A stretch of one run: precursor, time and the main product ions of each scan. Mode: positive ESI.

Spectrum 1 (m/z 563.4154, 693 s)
mz,intensity
336.342,7
434.193,4
488.433,5
505.460,100
505.594,4
506.459,25
507.462,6
560.512,4
561.339,5
561.446,15

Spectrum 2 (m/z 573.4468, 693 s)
mz,intensity
305.177,8
464.431,8
487.331,8
505.459,100
506.460,42
513.473,8
528.360,9
570.288,12
571.335,8
571.515,16

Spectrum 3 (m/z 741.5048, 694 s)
mz,intensity
184.075,6
265.261,6
391.289,22
447.246,6
467.379,9
617.561,10
698.986,6
738.409,22
739.406,21
741.499,100

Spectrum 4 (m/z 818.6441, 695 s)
mz,intensity
217.199,60
223.109,55
277.070,95
312.202,54
359.026,57
550.406,100
655.466,54
707.459,57
815.069,94
816.631,88

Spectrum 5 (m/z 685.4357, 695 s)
mz,intensity
264.267,10
265.252,11
282.278,36
384.378,10
563.517,8
585.482,9
648.623,16
666.633,15
667.636,9
685.431,100

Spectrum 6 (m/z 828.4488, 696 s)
mz,intensity
225.047,15
239.093,45
281.048,17
299.066,26
355.072,100
359.025,28
373.079,16
415.036,31
826.443,65
828.459,43

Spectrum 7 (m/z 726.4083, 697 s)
mz,intensity
318.206,8
377.319,7
433.301,18
434.313,23
603.555,8
625.495,8
626.526,9
685.432,7
724.402,38
726.408,100

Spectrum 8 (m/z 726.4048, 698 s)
mz,intensity
173.096,5
307.251,6
433.305,15
603.536,12
686.432,5
709.510,6
724.269,6
724.393,46
724.535,6
726.403,100

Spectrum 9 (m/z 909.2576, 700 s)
mz,intensity
225.039,36
299.062,97
300.064,38
355.075,100
356.066,42
359.026,40
415.030,47
429.087,59
626.271,64
627.268,38

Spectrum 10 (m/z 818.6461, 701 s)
mz,intensity
213.041,13
478.224,12
591.423,12
660.533,14
706.535,23
707.467,13
708.561,14
815.074,12
816.617,18
818.644,100

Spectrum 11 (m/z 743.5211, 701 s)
mz,intensity
261.186,15
299.156,17
407.311,16
552.506,18
615.487,15
740.408,62
740.474,31
741.427,43
741.509,53
743.521,100

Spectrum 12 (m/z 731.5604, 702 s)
mz,intensity
319.224,19
433.310,100
434.313,34
697.544,18
728.428,67
728.521,23
729.430,76
729.545,24
729.571,22
731.563,71

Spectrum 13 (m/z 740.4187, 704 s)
mz,intensity
370.301,26
397.382,25
639.529,40
667.457,28
712.401,25
737.558,25
738.414,76
738.474,25
738.568,30
740.420,100

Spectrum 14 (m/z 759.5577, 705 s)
mz,intensity
184.072,98
209.077,14
433.310,34
451.319,17
494.349,21
604.465,28
650.462,100
651.468,18
757.448,15
759.563,28

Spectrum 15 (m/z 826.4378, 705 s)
mz,intensity
381.153,8
433.308,7
481.384,10
493.354,7
590.515,8
594.320,8
639.044,8
711.531,8
771.344,8
826.443,100

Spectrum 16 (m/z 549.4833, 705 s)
mz,intensity
251.131,15
305.049,15
344.963,12
374.133,11
389.352,9
401.281,8
487.325,10
489.411,7
491.429,13
549.480,100

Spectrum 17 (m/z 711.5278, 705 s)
mz,intensity
268.220,36
378.319,27
431.299,36
433.316,48
521.485,24
589.510,50
591.535,100
613.513,49
653.545,31
709.782,30

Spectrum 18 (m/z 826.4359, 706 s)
mz,intensity
267.086,9
283.078,10
296.179,9
307.088,8
468.387,11
477.361,9
482.394,9
574.366,9
824.628,9
826.439,100

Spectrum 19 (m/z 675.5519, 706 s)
mz,intensity
209.133,2
365.136,2
366.315,2
397.145,1
413.060,2
479.380,2
575.503,3
661.594,2
673.568,2
675.551,100

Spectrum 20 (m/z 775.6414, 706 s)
mz,intensity
184.079,4
189.084,3
318.318,4
371.102,4
545.361,3
664.503,2
713.513,3
739.419,3
773.616,5
775.637,100

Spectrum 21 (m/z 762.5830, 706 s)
mz,intensity
251.162,7
538.328,7
545.297,8
565.551,7
605.453,9
650.464,40
697.527,8
706.640,7
760.550,12
762.584,100

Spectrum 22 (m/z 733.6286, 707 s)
mz,intensity
420.210,8
676.582,13
677.600,11
697.532,61
697.790,6
698.536,22
731.441,7
731.563,12
731.605,7
733.637,100

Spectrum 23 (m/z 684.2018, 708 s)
mz,intensity
225.043,26
239.096,29
285.010,18
299.062,23
341.018,40
355.070,49
359.029,100
360.028,26
418.995,15
429.087,26

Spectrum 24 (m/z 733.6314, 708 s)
mz,intensity
203.180,7
435.334,8
676.578,11
697.532,71
698.534,28
731.553,11
731.613,7
731.706,8
731.827,8
733.631,100

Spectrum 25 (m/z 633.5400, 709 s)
mz,intensity
235.027,8
235.238,7
265.193,7
282.139,11
285.183,8
349.312,8
630.659,9
631.435,8
631.525,10
633.541,100

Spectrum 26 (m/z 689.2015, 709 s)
mz,intensity
355.069,39
356.069,38
357.068,38
359.026,63
361.027,58
362.029,23
429.085,28
430.089,52
431.086,100
432.088,36

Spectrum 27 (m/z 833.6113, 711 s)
mz,intensity
267.086,9
285.095,13
299.064,19
355.068,14
797.614,19
830.475,22
830.637,11
831.470,11
831.612,20
833.607,100

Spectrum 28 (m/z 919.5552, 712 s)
mz,intensity
224.121,12
304.016,10
431.349,10
441.221,10
858.401,10
901.529,17
902.590,14
917.571,20
917.659,10
919.561,100

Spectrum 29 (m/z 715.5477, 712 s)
mz,intensity
317.226,7
349.190,7
435.324,8
461.213,12
497.392,18
603.523,8
683.547,9
712.393,13
713.398,13
715.543,100

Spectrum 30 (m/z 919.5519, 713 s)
mz,intensity
309.137,13
362.161,13
504.236,13
537.252,14
607.266,15
639.289,18
645.236,17
838.965,14
902.533,12
919.562,100

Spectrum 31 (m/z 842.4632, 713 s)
mz,intensity
331.190,10
367.208,10
389.180,12
494.247,18
706.633,12
781.561,11
839.632,10
840.456,57
840.635,15
842.474,100

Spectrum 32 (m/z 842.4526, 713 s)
mz,intensity
247.190,24
421.244,32
545.359,26
581.038,26
826.431,28
839.481,27
839.590,31
840.319,24
840.465,100
840.635,36

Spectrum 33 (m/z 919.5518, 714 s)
mz,intensity
288.159,14
380.155,16
593.290,15
608.245,15
670.459,18
842.547,18
901.547,29
916.515,15
917.540,21
919.558,100

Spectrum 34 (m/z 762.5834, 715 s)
mz,intensity
184.076,21
186.172,5
313.161,5
342.204,5
362.196,5
467.313,7
650.460,27
651.454,18
759.652,6
762.587,100

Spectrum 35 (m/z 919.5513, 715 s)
mz,intensity
237.067,50
362.159,88
478.248,42
503.251,84
504.233,46
789.975,46
855.964,44
901.538,95
917.547,100
919.546,95

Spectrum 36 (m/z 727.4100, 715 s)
mz,intensity
381.341,8
435.316,8
474.248,9
626.527,16
660.582,10
693.527,18
704.472,11
724.403,22
725.400,18
727.413,100

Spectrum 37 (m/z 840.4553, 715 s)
mz,intensity
187.126,17
233.130,22
336.137,16
502.254,15
606.312,15
726.377,16
728.381,16
778.364,15
780.582,18
840.455,100

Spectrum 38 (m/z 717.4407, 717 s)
mz,intensity
195.003,29
205.084,19
383.190,19
437.214,25
461.204,48
517.456,18
603.486,16
714.422,32
715.563,50
717.447,100

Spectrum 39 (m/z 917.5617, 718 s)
mz,intensity
339.037,55
360.143,61
551.272,100
552.278,68
565.237,63
593.281,92
607.287,62
639.266,60
640.286,77
813.558,68

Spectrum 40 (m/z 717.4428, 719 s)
mz,intensity
237.082,15
319.218,15
390.328,13
461.226,16
462.206,13
609.417,21
714.402,26
715.421,19
715.569,28
717.447,100

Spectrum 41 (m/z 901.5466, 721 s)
mz,intensity
376.264,10
559.234,16
591.254,36
608.338,11
625.268,20
661.321,18
825.562,12
883.541,42
884.540,20
901.550,100

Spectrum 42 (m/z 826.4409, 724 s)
mz,intensity
267.081,6
321.316,2
392.296,2
491.379,2
719.467,2
762.531,2
823.606,2
824.426,2
824.727,2
826.440,100

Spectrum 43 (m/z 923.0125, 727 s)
mz,intensity
668.481,5
737.417,5
767.442,5
863.503,6
865.485,6
866.512,6
867.506,4
919.579,4
920.566,5
923.008,100

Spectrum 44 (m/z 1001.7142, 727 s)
mz,intensity
301.214,17
399.186,12
421.172,11
425.202,16
575.503,15
577.518,82
578.519,23
603.533,100
604.536,33
605.544,14

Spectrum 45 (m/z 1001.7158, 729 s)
mz,intensity
399.186,18
425.212,12
435.193,12
563.498,11
575.501,24
576.500,11
577.511,80
578.522,28
603.532,100
604.541,56

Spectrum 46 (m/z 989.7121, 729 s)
mz,intensity
327.223,11
329.246,5
425.201,7
427.217,13
563.501,100
564.507,35
565.507,9
589.512,6
591.529,10
592.539,6

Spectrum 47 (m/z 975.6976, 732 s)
mz,intensity
315.223,17
327.229,37
549.486,100
550.496,33
553.464,20
563.507,95
564.505,18
575.508,46
577.518,76
578.518,49

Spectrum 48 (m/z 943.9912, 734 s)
mz,intensity
201.126,11
340.292,12
345.158,13
353.307,21
381.173,23
563.498,18
575.507,11
612.605,13
706.048,12
943.990,100

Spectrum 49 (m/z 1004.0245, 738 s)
mz,intensity
250.935,21
296.921,21
297.128,20
603.528,41
686.869,23
770.088,20
839.955,24
859.434,25
943.999,100
944.998,38

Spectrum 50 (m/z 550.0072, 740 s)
mz,intensity
318.781,84
366.959,70
397.248,70
399.075,77
420.724,75
432.505,80
453.952,100
461.815,68
475.720,87
547.340,72

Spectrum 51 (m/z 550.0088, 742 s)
mz,intensity
308.974,75
368.732,64
416.356,82
423.786,100
458.749,80
476.112,89
483.678,70
492.735,85
493.931,84
510.983,78

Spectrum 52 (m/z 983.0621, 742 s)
mz,intensity
380.862,15
435.922,14
643.144,20
729.396,15
859.408,17
900.532,25
922.010,100
923.026,53
924.024,15
944.000,14

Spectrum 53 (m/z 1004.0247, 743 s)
mz,intensity
214.913,8
230.886,8
262.942,9
303.947,11
316.877,8
747.686,12
792.798,8
855.339,8
943.986,100
944.986,23

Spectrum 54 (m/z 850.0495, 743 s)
mz,intensity
229.137,10
632.556,12
686.974,10
692.302,9
700.844,10
706.556,12
738.729,10
773.688,12
808.002,100
808.995,23

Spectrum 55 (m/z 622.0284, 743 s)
mz,intensity
210.891,13
236.964,12
249.905,13
353.949,13
355.820,11
501.704,11
528.606,14
531.181,12
541.667,14
622.030,100

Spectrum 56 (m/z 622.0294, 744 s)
mz,intensity
269.833,10
371.055,17
411.399,11
424.213,12
435.792,12
481.276,12
488.744,16
501.658,10
605.657,13
622.029,100

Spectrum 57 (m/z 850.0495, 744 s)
mz,intensity
272.856,8
280.939,8
392.973,14
628.493,8
637.208,9
688.556,8
804.923,8
808.004,100
809.011,27
830.820,11

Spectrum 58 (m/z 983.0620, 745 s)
mz,intensity
484.945,9
494.883,11
566.431,14
644.143,10
666.701,10
723.266,11
776.676,10
806.460,14
922.007,100
923.012,34

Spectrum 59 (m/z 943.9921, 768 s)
mz,intensity
261.078,12
500.876,13
591.183,20
678.013,9
767.220,9
827.835,9
830.695,12
835.050,11
898.628,9
943.997,100

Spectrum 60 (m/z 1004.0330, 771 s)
mz,intensity
554.411,11
612.258,16
685.979,10
698.852,9
708.815,10
738.917,8
790.389,13
943.986,100
944.987,14
946.997,9

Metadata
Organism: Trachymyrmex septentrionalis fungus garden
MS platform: maXis
Extract: dichloromethane/methanol
Method: C18 reversed phase, ESI, maXis Q-TOF
Material: fungus garden
Title: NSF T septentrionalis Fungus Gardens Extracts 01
